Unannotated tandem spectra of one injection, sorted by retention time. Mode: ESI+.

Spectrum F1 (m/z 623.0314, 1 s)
289.9402 6
291.9397 7
331.9515 11
351.9605 11
393.9713 23
413.9740 13
415.9751 15
455.9853 20
475.9956 24
477.9887 36
540.0069 100
541.0079 11
558.0176 39
623.0301 91

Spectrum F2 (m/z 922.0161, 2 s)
136.0502 2
301.1417 10
302.1420 4
303.1324 2
644.0128 2
677.9792 2
789.9673 3
922.0152 100

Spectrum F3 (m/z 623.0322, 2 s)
289.9425 8
331.9544 12
351.9590 8
393.9719 27
413.9766 16
415.9705 16
455.9871 22
457.9795 9
475.9934 27
477.9881 43
540.0063 100
541.0050 13
558.0150 36
623.0324 98

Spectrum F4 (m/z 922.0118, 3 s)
301.0724 2
301.1414 15
302.1388 2
303.1421 2
321.9965 2
677.9809 3
789.9990 2
922.0157 100

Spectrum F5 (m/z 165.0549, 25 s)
95.0504 11
103.0548 56
104.0614 18
120.0824 100
121.0620 5
121.0817 9
149.0876 4

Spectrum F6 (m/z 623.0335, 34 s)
289.9406 7
291.9346 6
331.9521 11
393.9692 19
413.9748 15
415.9717 14
455.9889 23
457.9824 8
475.9923 24
477.9898 38
540.0048 100
541.0118 11
558.0170 32
623.0307 90

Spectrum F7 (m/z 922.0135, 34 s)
175.1070 2
178.0523 2
210.0577 2
280.0939 2
301.0811 2
301.1080 2
301.1404 3
790.0010 3
922.0183 100

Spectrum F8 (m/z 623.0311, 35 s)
289.9404 9
331.9511 15
351.9563 8
393.9718 24
413.9775 13
415.9725 13
455.9869 20
457.9841 6
475.9908 22
477.9881 41
540.0046 100
541.0060 12
558.0170 32
623.0310 88

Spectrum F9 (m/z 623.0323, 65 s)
289.9406 8
331.9548 17
351.9585 9
393.9691 22
413.9779 16
415.9745 18
455.9893 20
457.9822 8
475.9960 27
477.9878 39
540.0046 100
541.0099 13
558.0162 35
623.0331 95

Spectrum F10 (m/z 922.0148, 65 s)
259.0553 1
301.1425 7
565.9592 2
677.9700 5
732.9005 2
752.9443 2
789.9844 3
818.9309 2
922.0170 100

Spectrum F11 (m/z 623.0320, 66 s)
289.9398 9
331.9511 14
351.9604 12
393.9687 27
413.9768 16
415.9705 14
455.9840 22
475.9957 23
477.9879 41
478.9939 6
540.0056 100
541.0107 14
558.0175 37
623.0308 94

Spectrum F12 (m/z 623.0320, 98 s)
331.9519 11
351.9597 12
373.9659 8
393.9701 28
413.9760 19
415.9743 15
455.9871 22
457.9836 9
475.9951 26
477.9871 43
540.0058 99
541.0107 13
558.0154 31
623.0321 100

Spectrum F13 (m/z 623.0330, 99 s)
289.9413 9
331.9489 14
351.9592 11
393.9703 23
413.9741 16
415.9710 16
455.9884 21
457.9819 8
475.9915 30
477.9905 43
540.0070 100
541.0108 14
558.0182 34
623.0330 94

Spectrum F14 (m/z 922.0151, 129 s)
301.1305 8
302.1391 2
365.1242 1
545.9622 2
677.8679 2
677.9883 2
789.9365 2
922.0168 100

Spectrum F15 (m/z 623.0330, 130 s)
289.9418 9
331.9521 14
351.9607 9
393.9694 25
413.9787 14
415.9739 17
455.9883 20
457.9825 6
475.9950 23
477.9885 43
540.0054 100
541.0085 12
558.0172 33
623.0323 82

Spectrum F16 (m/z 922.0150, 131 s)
134.9901 2
188.0753 2
228.0483 2
301.1422 10
425.9471 2
677.9969 1
745.7368 1
789.9544 2
922.0117 100

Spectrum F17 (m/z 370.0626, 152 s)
112.0404 35
125.0053 36
126.0117 99
136.0406 22
144.0223 40
156.0215 19
169.0434 18
179.0452 100
182.0240 45
195.0347 44
201.0441 17
211.9968 20
213.0307 28
259.0289 27

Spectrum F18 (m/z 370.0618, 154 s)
112.0398 22
124.0393 11
125.0073 21
126.0115 96
135.0556 11
144.0267 18
152.0214 12
156.0186 12
179.0442 100
180.0507 23
182.0284 17
183.0368 14
195.0197 14
259.0324 17

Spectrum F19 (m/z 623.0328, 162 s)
331.9498 11
351.9609 9
393.9721 25
413.9770 13
415.9744 14
455.9884 18
457.9803 8
475.9930 24
477.9897 43
478.9886 7
540.0052 100
541.0095 14
558.0181 32
623.0310 93

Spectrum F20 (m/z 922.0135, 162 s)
101.0265 2
160.0305 2
226.0240 3
300.9199 2
301.0723 48
301.1347 3
302.0730 6
302.1404 2
303.0754 2
638.2844 1
644.0016 2
677.9773 2
789.9932 3
922.0138 100

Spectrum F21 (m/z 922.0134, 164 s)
248.0713 2
301.0717 27
301.1335 4
302.0372 2
302.0746 3
302.1294 2
319.0795 2
471.0760 2
601.9717 2
644.0064 2
715.4979 2
789.9513 3
790.0005 4
922.0106 100

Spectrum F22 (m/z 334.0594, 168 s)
110.0765 8
121.0433 9
124.9653 9
125.0031 40
126.0134 17
138.0791 6
140.9990 10
144.0272 18
149.0395 13
162.0306 7
177.0302 100
178.0372 8
191.0175 7
200.1226 8

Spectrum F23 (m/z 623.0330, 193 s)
331.9517 12
351.9607 11
353.9536 6
393.9707 26
413.9753 16
415.9717 14
455.9899 20
457.9794 7
475.9937 28
477.9887 44
540.0063 100
541.0034 11
558.0183 38
623.0317 97

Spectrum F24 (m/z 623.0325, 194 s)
289.9434 8
331.9529 16
351.9613 10
393.9668 22
413.9777 14
415.9731 17
455.9892 22
457.9852 7
475.9922 23
477.9891 48
540.0048 100
541.0125 12
558.0145 33
623.0319 87

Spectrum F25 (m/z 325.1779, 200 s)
110.0701 1
126.0119 2
126.0667 1
126.0923 3
136.0369 4
136.0760 39
137.0786 5
152.0690 1
164.0067 2
164.0705 100
165.0741 12
182.0800 8
183.0853 2
256.0404 2

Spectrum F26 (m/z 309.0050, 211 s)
122.0573 8
153.0792 4
157.0690 9
157.1177 5
166.0869 5
177.0112 4
185.0616 25
207.0485 4
229.0504 100
230.0552 22
232.1504 4
247.1239 4
249.1709 7
279.9643 4

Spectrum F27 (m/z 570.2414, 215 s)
121.0858 5
148.0081 4
175.0950 3
196.0441 3
228.0302 3
237.1039 3
429.2125 3
516.2036 4
517.2044 4
518.2682 3
552.2194 7
553.2318 6
554.2905 3
570.2433 100

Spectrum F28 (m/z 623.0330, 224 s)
289.9411 7
331.9530 12
351.9598 8
373.9641 8
393.9709 26
413.9790 14
415.9707 14
455.9892 22
475.9907 23
477.9884 36
540.0049 100
541.0139 13
558.0159 32
623.0326 97

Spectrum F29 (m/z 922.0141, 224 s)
210.9981 2
301.1423 7
302.1588 2
355.0924 2
396.0397 2
447.1049 2
564.4828 3
602.0909 2
604.9771 2
677.9878 3
689.0897 2
689.2323 2
790.0115 3
922.0143 100

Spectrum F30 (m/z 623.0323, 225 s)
289.9447 7
331.9554 12
333.9481 6
351.9597 10
393.9709 24
413.9747 15
415.9700 14
455.9855 22
475.9955 25
477.9903 43
540.0052 100
541.0085 12
558.0175 35
623.0314 87

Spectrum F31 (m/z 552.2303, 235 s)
148.0043 100
208.0656 20
375.2251 18
411.2408 36
427.2186 21
429.2663 46
460.2466 19
500.2383 21
516.2239 19
518.1808 19
518.2391 47
534.2181 27
536.2727 29
552.2354 87

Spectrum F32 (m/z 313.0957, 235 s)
114.0010 7
114.0193 8
125.0038 100
126.0122 54
126.9960 12
140.9993 24
144.0237 25
155.9972 8
156.0249 40
193.0148 6
205.9985 14
211.0291 17
224.0109 63
225.0250 21

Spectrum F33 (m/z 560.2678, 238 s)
110.0697 7
139.0762 6
208.0317 7
220.0536 6
222.0532 6
238.1053 6
263.0970 7
335.1422 6
484.9521 6
493.1150 6
518.1931 6
558.2007 8
558.2351 11
560.2635 100

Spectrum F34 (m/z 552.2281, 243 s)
148.0035 27
395.2611 3
411.1854 4
411.2199 4
411.2520 7
500.2394 4
502.2670 3
518.2458 8
520.2485 4
534.2150 14
535.2188 4
536.2443 13
537.2334 3
552.2280 100

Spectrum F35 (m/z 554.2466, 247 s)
147.9998 5
411.2461 5
419.2937 5
429.2646 5
459.3023 4
475.3207 5
501.2338 5
518.2301 10
534.2153 8
536.2206 13
537.2387 8
538.2166 5
552.2349 17
554.2472 100

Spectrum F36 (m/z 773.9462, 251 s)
319.2410 3
337.2508 15
338.2556 4
462.2658 100
463.2693 30
464.2677 9
480.2764 42
481.2798 13
482.2778 4
498.2860 30
499.2911 8
500.2862 2
516.2971 11
517.3029 3

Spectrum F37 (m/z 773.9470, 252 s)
319.2397 3
337.2511 16
338.2544 4
462.2655 100
463.2690 29
464.2673 9
480.2757 43
481.2796 12
482.2759 4
498.2869 29
499.2903 8
500.2863 2
516.2968 10
517.3015 3

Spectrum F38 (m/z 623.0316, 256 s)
289.9435 8
331.9520 12
351.9617 11
393.9687 24
413.9778 15
415.9711 15
455.9875 20
457.9834 7
475.9924 24
477.9890 42
540.0063 100
541.0104 13
558.0169 34
623.0309 90

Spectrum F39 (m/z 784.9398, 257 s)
337.2544 16
413.2627 7
462.2654 88
463.2709 31
464.2696 8
480.2760 39
481.2780 11
498.2874 23
502.2639 10
516.2951 8
520.2709 23
538.2801 100
539.2828 31
540.2820 11

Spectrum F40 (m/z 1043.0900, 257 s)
462.2662 72
463.2708 19
480.2780 69
481.2799 23
498.2865 80
499.2908 20
516.2968 52
517.3003 15
538.2816 100
539.2837 31
540.2796 11
1031.5964 54
1032.5967 34
1033.6014 16

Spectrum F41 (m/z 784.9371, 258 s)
337.2502 18
462.2659 97
463.2704 25
464.2727 9
480.2760 43
481.2785 15
498.2874 21
499.2928 9
502.2612 8
516.2979 10
520.2716 23
538.2809 100
539.2803 33
540.2816 11

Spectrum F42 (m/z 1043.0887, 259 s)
462.2682 89
463.2664 23
480.2765 84
481.2764 28
498.2886 91
499.2947 25
516.2991 49
517.2983 19
538.2797 100
539.2839 35
540.2823 14
1031.5994 46
1032.5984 36
1033.5739 15

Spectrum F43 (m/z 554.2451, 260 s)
148.0022 2
184.0747 4
500.2055 3
501.2126 1
502.2522 1
518.1977 2
518.2313 5
519.2087 2
520.2123 1
536.2390 15
537.2363 6
538.2318 2
538.2777 1
554.2465 100

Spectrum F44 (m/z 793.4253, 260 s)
337.2494 20
462.2653 100
463.2699 35
464.2690 18
480.2734 37
481.2785 18
498.2868 21
500.2171 14
516.2935 15
520.2628 15
538.2801 57
539.2808 11
554.2419 12
560.2557 15

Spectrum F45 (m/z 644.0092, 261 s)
126.0104 5
139.0761 6
315.1299 5
397.3022 5
462.2172 5
462.2664 11
554.2455 100
555.1785 7
555.2446 21
556.2632 13
560.2573 6
572.2449 19
573.2776 7
644.0156 24

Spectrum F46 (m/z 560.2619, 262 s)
142.9350 2
242.0137 2
244.0303 2
337.2246 4
506.2153 4
524.2302 4
536.2416 3
539.2242 2
554.1147 2
554.2276 5
557.2449 3
557.2701 4
558.2318 7
560.2631 100

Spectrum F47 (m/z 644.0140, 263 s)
247.1586 6
332.0948 5
337.2560 5
462.2749 7
463.2659 6
536.2319 6
537.2677 5
554.2448 100
555.2452 26
556.2495 7
572.2147 5
572.2613 11
573.2494 6
644.0190 11

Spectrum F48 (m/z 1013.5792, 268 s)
337.2484 8
355.2646 11
462.2664 32
463.2720 9
480.1899 5
480.2757 61
481.2808 19
482.2772 5
498.2878 100
499.2918 31
500.2833 7
502.2635 8
520.2709 41
521.2753 7

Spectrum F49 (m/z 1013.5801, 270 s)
337.2543 8
355.2640 14
373.2769 6
462.2646 31
463.2691 11
480.2757 63
481.2758 21
482.2834 6
498.2882 100
499.2896 29
500.2883 9
502.2643 10
520.2702 68
521.2661 8

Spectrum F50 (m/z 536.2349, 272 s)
148.0060 100
213.1632 15
229.1609 12
319.2463 14
337.2505 14
338.2466 13
395.2429 17
413.2626 21
457.2826 18
462.2741 17
484.2025 13
484.2482 26
502.2589 17
536.2381 77

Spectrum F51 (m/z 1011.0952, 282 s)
464.2814 86
465.2869 24
466.2797 9
482.2924 49
483.2972 15
500.3026 87
501.3058 28
502.3080 9
504.2717 6
522.2847 100
523.2889 30
524.2877 12
999.6014 15
1000.6095 10

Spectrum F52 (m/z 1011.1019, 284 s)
464.2815 95
465.2832 26
466.2801 9
482.2915 47
483.2955 16
500.3009 89
501.3057 26
502.3031 8
522.2844 100
523.2902 28
524.2873 11
999.6042 14
1000.5934 10
1001.6036 6

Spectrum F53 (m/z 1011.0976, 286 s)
464.2807 92
465.2860 24
466.2781 10
482.2919 48
483.2936 14
500.3025 85
501.3047 25
502.3037 8
504.2714 6
522.2852 100
523.2881 27
524.2803 9
999.6059 13
1000.6060 11

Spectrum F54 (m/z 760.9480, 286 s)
339.2616 4
397.2677 10
464.2820 100
465.2843 35
466.2849 12
482.2918 18
483.2924 6
486.2625 6
500.3073 12
504.2742 25
505.2671 6
522.2847 79
523.2918 21
524.2879 8

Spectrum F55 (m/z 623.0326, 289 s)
289.9432 9
331.9531 13
351.9576 9
393.9704 27
413.9767 15
415.9722 16
455.9872 22
457.9830 8
475.9957 25
477.9899 40
540.0058 100
541.0067 16
558.0156 32
623.0330 94

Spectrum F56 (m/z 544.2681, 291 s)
105.0594 3
217.1922 2
243.1753 3
305.2204 3
322.2696 2
339.2556 4
443.3187 3
461.3095 2
462.3275 3
520.2206 2
526.2546 6
538.2401 2
542.2527 6
544.2701 100

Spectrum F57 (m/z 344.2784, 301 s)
144.1029 46
146.0633 36
147.0585 20
161.1271 9
173.0680 36
184.0732 15
186.0791 9
206.0681 9
219.0777 23
284.1962 23
285.1952 100
286.2002 34
299.2102 9
344.2750 88

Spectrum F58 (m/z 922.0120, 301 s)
147.9826 2
158.9662 2
177.1489 3
215.1850 3
299.0869 3
299.1262 4
301.1389 3
302.1454 6
303.1407 3
368.2773 3
390.2946 3
544.2741 4
591.3466 3
922.0158 100

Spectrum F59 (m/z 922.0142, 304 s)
292.9575 4
295.2219 15
301.1399 8
320.2950 4
399.3239 4
471.2542 6
473.3329 4
491.2596 4
582.9124 4
657.9929 4
789.9917 13
922.0115 100

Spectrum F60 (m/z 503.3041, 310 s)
147.1148 5
159.1140 5
161.1324 5
213.1620 9
215.1773 8
227.1805 6
241.1953 7
243.2101 6
253.1948 7
255.2064 6
351.3032 100
352.3055 28
369.3125 9
449.2666 16

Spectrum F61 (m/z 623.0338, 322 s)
331.9527 12
351.9574 10
353.9545 7
393.9699 23
413.9734 17
415.9705 14
455.9834 21
475.9954 24
477.9886 42
478.9970 8
540.0050 100
541.0047 14
558.0169 42
623.0319 98

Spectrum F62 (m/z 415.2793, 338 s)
119.0842 8
135.0781 5
147.1140 7
175.1460 9
184.0682 10
201.1251 5
201.1586 6
229.1806 5
237.1716 5
277.2071 5
357.2588 8
395.2606 5
413.2549 6
415.2745 100

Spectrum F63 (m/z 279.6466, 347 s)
104.0878 7
104.1081 26
112.9930 9
130.9998 9
149.0129 22
167.0225 14
184.0730 100
190.9637 12
198.9628 7
216.9801 21
228.9784 19
240.0963 15
244.0279 6
254.9930 7

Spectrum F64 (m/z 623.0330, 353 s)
289.9426 9
331.9545 12
351.9630 7
393.9738 25
413.9746 15
415.9720 13
455.9857 16
457.9718 8
475.9938 23
477.9886 35
540.0036 100
541.0063 13
558.0162 30
623.0338 88

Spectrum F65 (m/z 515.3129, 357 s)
104.1074 29
105.1114 1
146.9809 13
164.9938 1
184.0723 4
216.9745 2
313.2712 16
415.2237 3
459.1320 3
459.2462 100
460.2505 8
462.2607 2
478.3231 2

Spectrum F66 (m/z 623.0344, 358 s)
125.9923 7
289.9421 8
331.9564 13
351.9583 8
393.9697 22
413.9757 19
415.9752 14
455.9905 23
475.9921 28
477.9873 45
540.0079 100
541.0095 15
558.0160 40
623.0319 98

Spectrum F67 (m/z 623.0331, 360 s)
125.9929 7
331.9558 19
351.9575 12
393.9688 26
413.9738 19
415.9728 15
455.9895 24
457.9887 9
475.9984 24
477.9876 40
540.0086 100
541.0158 16
558.0145 41
623.0322 97

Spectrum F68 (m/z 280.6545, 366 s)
104.1084 15
124.9971 7
130.9992 10
149.0135 25
167.0252 9
172.9560 8
184.0730 100
190.9590 11
198.9728 9
216.9579 10
216.9814 18
228.9795 24
240.1007 9
244.0187 9

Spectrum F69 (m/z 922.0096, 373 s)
104.1042 8
135.0119 6
184.0708 10
301.1342 25
323.0370 5
401.2003 5
421.2286 6
439.3256 5
559.2858 5
648.9916 5
656.4702 5
815.0594 5
902.3571 6
922.0176 100

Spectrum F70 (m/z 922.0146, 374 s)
104.1062 7
184.0766 19
301.1435 8
392.3084 5
421.2328 10
433.9590 5
453.8952 5
504.3472 5
680.1542 5
789.9566 7
922.0244 100

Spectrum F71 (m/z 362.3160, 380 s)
122.0976 6
124.0529 5
126.0681 17
127.0676 6
139.0749 25
147.1204 5
264.0050 5
301.1451 8
362.3152 100

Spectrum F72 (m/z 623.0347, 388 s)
184.0737 21
289.9398 8
331.9561 12
393.9674 24
413.9755 19
415.9696 14
455.9871 17
457.9846 9
475.9977 19
477.9875 37
540.0052 100
541.0112 13
558.0179 32
623.0328 84

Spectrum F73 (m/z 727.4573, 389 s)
146.9778 15
184.0761 28
341.2045 5
442.3634 5
487.2801 7
542.4847 33
543.4765 6
543.5109 9
544.5064 7
546.3627 8
666.4785 24
667.4749 12
725.5263 5
727.4578 100

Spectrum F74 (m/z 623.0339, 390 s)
184.0738 15
289.9409 10
331.9541 17
351.9565 12
393.9698 28
413.9723 16
415.9720 14
455.9872 27
475.9937 22
477.9882 45
540.0048 100
541.0035 12
558.0195 36
623.0317 100

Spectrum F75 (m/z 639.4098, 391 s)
149.0259 3
173.9764 3
184.0720 10
250.2205 4
252.2701 5
264.2613 8
265.2725 4
268.2903 3
341.3011 4
488.2822 3
622.0091 2
639.4061 100

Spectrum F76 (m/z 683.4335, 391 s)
112.1134 7
135.0042 7
142.9383 7
146.9756 8
184.0366 14
184.0727 44
185.0611 6
262.9214 9
292.8994 6
487.2803 13
546.2955 9
621.9956 9
622.0374 16
683.4343 100

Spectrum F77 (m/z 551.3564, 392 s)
104.1076 21
105.1076 4
125.0000 6
184.0729 100
185.0735 9
209.0052 3
342.3027 3
367.3337 4
443.2455 3
461.2266 3
461.2604 7
462.2475 5
533.3274 3
551.3556 64

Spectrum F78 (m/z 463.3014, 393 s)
136.9156 4
140.0651 16
149.1373 4
151.9835 4
184.0042 6
184.0781 11
189.0975 4
213.1670 5
294.3145 13
298.2687 4
345.2209 7
385.0294 5
420.2802 5
463.3030 100

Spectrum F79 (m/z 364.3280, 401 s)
123.1192 3
126.0647 11
139.0791 6
140.0841 6
336.3148 4
337.3403 3
364.3307 100

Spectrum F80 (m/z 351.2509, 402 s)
124.9974 20
159.0554 5
184.0731 100
185.0786 10
207.0168 5
216.9634 5
256.2615 7
264.2627 47
265.2771 12
266.2702 7
273.1453 5

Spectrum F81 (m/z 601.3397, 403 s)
95.0831 7
98.9884 9
104.1001 8
155.0083 9
165.0914 11
184.0773 16
262.9263 8
267.2685 8
341.2506 10
341.2999 100
342.3026 25
421.2633 7
423.3413 10
487.2767 8

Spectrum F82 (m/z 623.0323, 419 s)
289.9432 9
331.9572 10
351.9584 12
393.9683 25
413.9679 16
415.9607 15
455.9855 24
457.9802 10
475.9951 27
477.9879 44
540.0051 100
540.9998 12
558.0187 32
623.0325 100

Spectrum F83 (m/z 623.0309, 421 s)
289.9308 7
290.9249 8
331.9533 17
351.9589 8
393.9696 23
413.9774 15
415.9760 16
455.9867 24
475.9942 28
477.9904 51
540.0074 100
541.0025 15
558.0173 38
623.0363 95

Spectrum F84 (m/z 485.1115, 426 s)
152.0341 4
184.0772 23
227.0259 4
246.9792 4
264.9263 4
279.0479 4
281.0079 5
312.2319 5
485.1053 100

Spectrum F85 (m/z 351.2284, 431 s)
125.0021 17
130.9845 5
184.0736 100
185.0748 8
256.2580 5
264.2664 52
265.2445 5
265.2737 11
327.1693 4
349.1942 5

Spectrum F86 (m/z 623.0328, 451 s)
289.9412 9
331.9546 10
351.9599 14
393.9703 16
413.9804 11
415.9730 11
455.9915 15
457.9895 8
475.9957 18
477.9863 33
540.0058 100
541.0127 11
558.0176 27
623.0325 94

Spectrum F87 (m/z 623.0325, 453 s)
204.9750 10
289.9484 8
331.9550 11
351.9565 9
393.9692 20
413.9779 23
415.9759 14
455.9885 21
475.9939 24
477.9855 44
540.0067 100
541.0148 10
558.0176 36
623.0349 93

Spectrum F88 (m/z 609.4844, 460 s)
178.9881 4
179.9895 3
181.1205 3
184.0768 8
200.9489 6
222.0170 3
325.2048 4
327.2244 100
328.2272 17
329.2130 4
607.3555 13

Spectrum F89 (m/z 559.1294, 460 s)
158.9628 3
184.0730 4
216.9245 3
223.0663 2
224.0660 4
225.0458 5
226.0417 2
299.0595 2
300.0609 2
306.0069 2
355.0757 2
356.0640 2
357.0712 3
559.1318 100

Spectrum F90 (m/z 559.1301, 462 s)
164.9303 2
184.0540 4
288.1548 2
299.0561 2
327.2291 2
359.0504 2
373.1944 3
513.2711 2
557.3163 2
559.1324 100

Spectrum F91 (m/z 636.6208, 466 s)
158.9663 7
184.0749 23
226.9543 6
250.2543 13
252.2654 9
264.1618 4
264.2048 5
264.2667 100
265.2733 29
268.2668 4
278.2818 6
282.2790 13
283.2808 6
354.3662 5

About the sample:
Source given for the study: animalia
MS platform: maXis
Preparation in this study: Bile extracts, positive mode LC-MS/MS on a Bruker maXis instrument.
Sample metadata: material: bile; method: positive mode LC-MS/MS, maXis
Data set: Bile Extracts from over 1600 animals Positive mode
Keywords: Bile Acids, Animals, Bile Salts
Repository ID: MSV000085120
